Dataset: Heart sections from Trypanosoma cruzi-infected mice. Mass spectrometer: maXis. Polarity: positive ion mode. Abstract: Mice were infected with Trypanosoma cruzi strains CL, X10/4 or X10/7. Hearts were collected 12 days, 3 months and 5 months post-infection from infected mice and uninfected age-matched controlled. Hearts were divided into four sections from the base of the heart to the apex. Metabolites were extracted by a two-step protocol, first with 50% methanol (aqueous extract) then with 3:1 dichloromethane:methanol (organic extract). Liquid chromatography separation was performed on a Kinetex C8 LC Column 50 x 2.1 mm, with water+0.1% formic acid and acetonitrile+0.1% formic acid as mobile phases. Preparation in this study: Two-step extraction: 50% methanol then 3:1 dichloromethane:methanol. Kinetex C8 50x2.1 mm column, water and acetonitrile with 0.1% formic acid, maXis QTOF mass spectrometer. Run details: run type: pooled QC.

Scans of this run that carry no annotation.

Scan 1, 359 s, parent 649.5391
649.5374:100, 647.9890:4, 647.5816:5, 647.4706:11, 647.3904:4, 481.4029:4,
428.4194:4, 393.3040:3, 346.2285:5, 330.1076:3, 310.2803:4, 296.2614:4,
265.0711:4, 191.1118:4, 184.0749:34, 153.1384:10, 145.0185:3, 137.0649:3,
131.0687:4, 109.1005:3, 107.0851:4, 105.0458:5, 98.9824:4, 91.0537:12,
88.1117:4, 87.0468:5, 85.0495:5, 81.0718:7

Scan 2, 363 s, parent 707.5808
707.5817:100, 705.3558:2, 704.6438:2, 701.3409:2, 535.1124:2, 525.3824:4,
310.2816:9, 309.2783:6, 294.0320:2, 281.2487:3, 266.2825:3, 255.2333:2,
242.1924:2, 235.8938:2, 225.0168:2, 185.0771:8, 184.1285:2, 184.0734:42,
171.0172:3, 169.1225:2, 149.1330:2, 149.0549:2, 148.0832:3, 124.9990:14,
86.0958:13, 83.9369:2, 83.0901:2, 81.0688:2

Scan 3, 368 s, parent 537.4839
537.4843:100, 535.4676:4, 535.3611:5, 506.3680:5, 478.3330:4, 369.2047:7,
337.7961:4, 337.1903:4, 292.8144:4, 265.9524:4, 236.8804:4, 233.9175:5,
226.8876:6, 184.9311:4, 184.0698:10, 182.0957:4, 177.1713:5, 174.9927:6,
171.0157:4, 155.0148:5, 142.9782:5, 133.1006:5, 124.9999:7, 121.9661:4,
104.1071:12, 89.0557:5, 86.0974:11, 74.9773:4

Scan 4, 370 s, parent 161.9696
160.1140:10, 157.9619:11, 142.9643:10, 138.9524:11, 134.0773:17, 130.9418:15,
126.9661:30, 124.9618:14, 122.0825:11, 120.9414:20, 120.0680:14, 119.9547:11,
117.9810:22, 116.9719:100, 112.9715:10, 110.9536:14, 103.9502:14, 95.9503:10,
93.9561:26, 92.9457:10, 91.9638:15, 83.0489:14, 81.0350:5, 74.9546:12,
74.9368:15

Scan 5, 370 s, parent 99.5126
98.0052:26, 97.0112:100, 96.0091:65, 95.9933:23, 90.9453:23, 88.0042:61,
87.0028:54, 74.9377:28

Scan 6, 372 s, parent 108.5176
107.0152:23, 106.0142:100, 105.0189:6, 105.0024:11, 104.0151:12, 102.0135:12,
98.0043:15, 97.0089:45, 96.0099:62, 95.0100:22, 94.0282:13, 93.0065:10,
90.9425:21, 89.9512:10, 87.0022:11, 86.0077:16, 84.0028:9, 74.9968:4

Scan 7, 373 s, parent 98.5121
97.0118:22, 96.0095:100, 93.0093:16, 92.9477:6, 90.9481:56, 89.9507:7,
88.9511:15, 88.0031:9, 87.0823:6, 87.0040:62, 86.0061:26, 84.0028:37,
80.9403:5, 77.9968:16, 74.9973:27, 74.9544:6, 74.9375:8

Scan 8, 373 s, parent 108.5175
106.9637:15, 106.0173:19, 102.8904:5, 102.1058:7, 101.0232:30, 99.9479:13,
98.9425:39, 97.0095:35, 96.0084:100, 95.0086:8, 93.0066:26, 90.9039:15,
87.0046:69, 86.0080:33, 85.0035:8, 84.0044:26, 80.9328:13

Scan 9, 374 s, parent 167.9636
162.9593:24, 161.9196:6, 156.9847:8, 149.9531:6, 149.0235:7, 148.9501:9,
148.0323:10, 143.9995:7, 126.9404:14, 125.0865:13, 123.9697:13, 108.8982:10,
105.9607:18, 104.9592:7, 102.9724:16, 102.9372:11, 97.9668:8, 92.9622:9,
90.9507:12, 85.9620:10, 84.9605:100, 84.9293:25, 82.9454:22, 81.9609:16,
80.9449:11, 80.9293:27

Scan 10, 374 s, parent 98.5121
97.0079:6, 96.0933:7, 96.0099:100, 95.0127:12, 94.9870:7, 93.0090:19,
90.9473:62, 89.9512:6, 88.0027:5, 87.0044:89, 86.9827:8, 86.0052:15,
85.0007:7, 84.0021:34

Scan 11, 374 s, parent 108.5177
104.0158:14, 99.9449:15, 98.9418:24, 96.0100:100, 95.0136:14, 90.9496:12,
89.9332:7, 87.0059:73, 86.0063:22, 85.9441:12, 80.9315:33

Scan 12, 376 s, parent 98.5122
97.0083:24, 96.0092:100, 95.0121:8, 93.0057:3, 90.9481:48, 89.9503:4,
87.9425:5, 87.1244:5, 87.0044:68, 86.0046:5, 84.0035:25, 80.9391:11,
77.9976:7, 74.9997:9

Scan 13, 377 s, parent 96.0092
92.9991:89, 84.9258:100, 83.9311:40, 83.0036:19

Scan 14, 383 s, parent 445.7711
385.1770:38, 350.0631:15, 284.8992:14, 228.9300:15, 226.8923:20, 214.9341:21,
211.0347:19, 200.0123:18, 191.0110:14, 187.0086:30, 184.9885:21, 177.0040:19,
173.0062:15, 166.0075:18, 164.9998:35, 163.0158:88, 156.9952:15, 151.0177:17,
150.0047:15, 141.0001:18, 137.0004:19, 134.9906:25, 124.9995:37, 121.9022:14,
99.9827:15, 98.9835:36, 91.0531:29, 86.0967:100

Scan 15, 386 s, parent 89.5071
88.0052:32, 87.0965:34, 87.0041:100, 84.0037:21

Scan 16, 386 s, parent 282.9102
259.8935:15, 246.2414:15, 237.8714:14, 236.8740:46, 232.9004:30, 231.8992:35,
228.8583:13, 227.8919:21, 226.8940:81, 215.9018:19, 213.8865:21, 210.8907:18,
209.8863:26, 208.8852:100, 190.8734:43, 183.9530:19, 180.9991:12, 176.9695:17,
170.9744:15, 166.9882:12, 138.9911:19, 129.9928:12, 128.9477:13, 126.9746:25,
117.9756:12, 113.8711:14, 108.9589:66, 90.9464:57

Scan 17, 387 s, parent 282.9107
276.9000:14, 259.8922:16, 249.9118:16, 236.8860:20, 231.8977:10, 227.8964:25,
226.8926:100, 224.9019:14, 220.8694:10, 217.0910:10, 216.8750:13, 209.9749:13,
209.8943:25, 208.8822:60, 198.9672:11, 197.0465:16, 190.8705:34, 175.0007:10,
132.0788:14, 126.9227:10, 122.0380:16, 121.0231:10, 113.9638:20, 111.1202:10,
108.9572:32, 90.9465:63, 84.9598:29, 83.9287:12

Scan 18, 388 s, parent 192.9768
169.9592:13, 165.0084:5, 162.9551:4, 148.0912:5, 146.9451:15, 144.9474:4,
136.9543:7, 135.0453:5, 133.9608:9, 132.9548:4, 130.9807:5, 127.9679:5,
126.9693:5, 125.9667:4, 125.9367:3, 123.9641:100, 120.9559:2, 118.9545:5,
117.0718:6, 116.9644:10, 107.9595:33, 105.9654:10, 103.9554:4, 102.9564:7,
90.9483:7, 88.9691:7, 84.9583:4

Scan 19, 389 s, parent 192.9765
188.9253:5, 169.9613:10, 164.9897:5, 153.0689:5, 152.9588:8, 149.9310:5,
148.9499:8, 146.9814:5, 144.9568:4, 142.9818:6, 135.0413:5, 133.9624:6,
132.9776:8, 131.9714:4, 129.0202:5, 126.9681:6, 123.9646:100, 119.9432:6,
113.9636:5, 112.9440:6, 110.0612:5, 109.9566:4, 107.9599:36, 107.0466:5,
100.0244:6, 92.9016:5, 84.9445:5, 83.9395:5

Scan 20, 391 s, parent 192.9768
170.9639:4, 169.9631:9, 168.9731:9, 166.0642:7, 153.0144:6, 151.9467:6,
150.9521:6, 150.1094:9, 148.9426:9, 146.9432:7, 141.9722:5, 135.0484:10,
134.9743:5, 133.9586:18, 132.9984:6, 131.9304:6, 123.9631:100, 118.9080:6,
109.9389:7, 108.9100:4, 107.9605:20, 107.8505:4, 106.9803:6, 90.9480:7,
86.9535:7, 84.9459:12, 82.9470:6, 81.0712:5

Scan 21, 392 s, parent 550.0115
526.9941:36, 499.6519:16, 360.9989:15, 360.8689:18, 342.9230:25, 319.9376:37,
317.9365:37, 265.9432:34, 260.8457:19, 247.9326:56, 245.9374:37, 234.9589:22,
203.9611:18, 197.0362:17, 192.9097:14, 184.9540:31, 183.9522:14, 173.9948:15,
151.9785:25, 133.9671:63, 132.9103:17, 115.9616:100, 113.9647:33, 95.0140:33,
92.9436:30, 91.0002:16, 90.9476:25, 90.0124:17

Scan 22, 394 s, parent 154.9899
148.9752:11, 127.9824:12, 123.9703:8, 121.9632:7, 117.9803:8, 115.9429:14,
113.9618:32, 110.0575:6, 108.9583:49, 107.9477:10, 100.9402:9, 90.9483:100,
85.9429:11, 83.0880:11, 83.0592:11

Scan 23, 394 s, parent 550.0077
545.9652:16, 527.5021:19, 526.9993:28, 381.2821:18, 370.7892:15, 338.8356:18,
337.9454:20, 321.9294:19, 266.9242:18, 265.9424:30, 248.9221:21, 247.9333:72,
245.9391:42, 232.9212:35, 184.9514:23, 151.9837:38, 145.0655:21, 133.9701:96,
128.9719:17, 117.9605:20, 115.9631:100, 104.0663:16, 100.9425:20, 95.0100:25,
92.9477:28, 90.9463:22, 88.9525:23, 84.9580:21

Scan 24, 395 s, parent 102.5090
99.0099:19, 98.9728:15, 97.0240:30, 89.0666:7, 88.0229:100, 84.9605:7

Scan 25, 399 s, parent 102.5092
97.0288:30, 97.0113:45, 96.0082:43, 92.9835:28, 88.0239:100, 84.9597:27,
80.9326:29, 79.0179:60

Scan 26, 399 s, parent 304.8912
303.1441:23, 282.8897:22, 280.8669:29, 276.8982:16, 253.8836:20, 244.9132:14,
235.8826:17, 233.9124:26, 233.8775:14, 226.8938:94, 215.9044:24, 214.0825:16,
213.8853:42, 208.8834:37, 201.8622:19, 198.9014:100, 197.8880:22, 191.8813:20,
190.8736:21, 187.8803:24, 181.8970:15, 180.8914:23, 163.8835:27, 162.8702:21,
127.8665:18, 121.9616:21, 120.9826:30, 90.9468:30

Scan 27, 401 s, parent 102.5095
97.0300:100, 88.0225:23, 78.9311:19, 77.0190:33

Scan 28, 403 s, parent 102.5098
97.0281:51, 88.0229:100, 86.0232:62, 84.9593:30

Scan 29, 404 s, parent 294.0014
252.9758:41, 251.9735:14, 241.9412:16, 227.8892:12, 226.9004:13, 224.9813:19,
220.8898:12, 219.2449:16, 215.0378:15, 214.9049:11, 208.9830:100, 208.8856:28,
207.9830:38, 206.9794:27, 206.8889:13, 198.8975:16, 191.0337:19, 190.8707:15,
185.8780:12, 173.0085:11, 136.9570:24, 135.9401:12, 131.9506:14, 121.0836:12,
109.0638:12, 105.9607:11, 94.9596:15, 84.9608:13

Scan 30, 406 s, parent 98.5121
96.0094:74, 95.0099:3, 94.9421:5, 91.9490:4, 90.9463:40, 88.9529:5,
87.0038:100, 84.0055:14, 80.9322:2, 77.0270:3, 74.9365:8

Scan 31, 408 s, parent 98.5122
96.8960:5, 96.0075:92, 95.0114:5, 93.0078:7, 91.9494:4, 90.9463:44,
88.9518:22, 87.1069:7, 87.0048:100, 84.0043:8, 77.9977:6, 74.9921:7,
74.9389:5

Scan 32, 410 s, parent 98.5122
97.0100:4, 96.0104:94, 95.0127:4, 93.0097:12, 90.9471:62, 89.9382:6,
88.9533:3, 87.0038:100, 81.9363:5, 77.9991:5

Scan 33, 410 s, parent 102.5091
97.0256:24, 97.0068:23, 88.0231:100, 74.9755:21

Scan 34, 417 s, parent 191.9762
184.9329:14, 176.9427:17, 168.9607:16, 167.9648:16, 164.9816:21, 162.9593:32,
151.0172:14, 150.9719:31, 150.9533:15, 149.9826:16, 144.9433:30, 139.9805:21,
137.0307:20, 132.9598:32, 131.9740:27, 128.9348:20, 123.9618:100, 122.9691:26,
121.9640:30, 116.9659:52, 113.9632:20, 108.9536:14, 107.9586:20, 105.9624:66,
91.0567:16, 90.9468:35, 90.9025:25, 80.9475:19

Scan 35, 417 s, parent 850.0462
850.0544:19, 808.9955:24, 807.9962:100, 749.0622:5, 676.9841:6, 675.9797:16,
660.1206:5, 655.9771:6, 600.7574:6, 563.9632:6, 492.2094:6, 479.4057:6,
337.9492:5, 320.9186:6, 319.9203:6, 308.9630:5, 299.9218:11, 266.9233:6,
265.0206:5, 248.9149:7, 247.9356:8, 246.9172:5, 245.9351:7, 243.9427:17,
234.9654:7, 166.0412:6, 132.0159:6, 106.0555:6

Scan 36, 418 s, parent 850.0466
850.0405:7, 810.0105:6, 808.9999:33, 808.0000:100, 764.6628:5, 746.5511:5,
695.9777:7, 693.9747:5, 676.9780:6, 675.9817:11, 583.9503:6, 563.9658:7,
543.9570:14, 542.7780:6, 451.9602:8, 368.9811:5, 359.9512:7, 320.9136:6,
288.0042:6, 269.9277:5, 254.9703:7, 245.9359:11, 243.9386:9, 233.9677:5,
202.8815:5, 200.9169:5, 182.9498:4, 175.9877:5

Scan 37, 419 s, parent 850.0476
850.0559:15, 809.0031:19, 808.0018:100, 693.9787:13, 675.9952:15, 644.7004:6,
595.5734:7, 563.9622:21, 509.7117:6, 508.7017:7, 451.9539:15, 447.2102:8,
411.9418:6, 359.9454:12, 328.9631:8, 319.9381:10, 317.9373:9, 311.9753:6,
299.9355:6, 271.9058:7, 266.9352:7, 245.9352:18, 216.9148:7, 212.9229:7,
175.9890:13, 155.9824:7, 102.9716:7, 95.0121:8

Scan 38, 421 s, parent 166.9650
148.9356:13, 142.9669:12, 138.9969:9, 125.9774:8, 122.9925:10, 121.9520:10,
120.9784:9, 116.9631:9, 115.0222:7, 105.9630:7, 102.9693:46, 99.9630:7,
98.9515:20, 97.0037:8, 85.9645:7, 84.9594:100, 83.9506:8
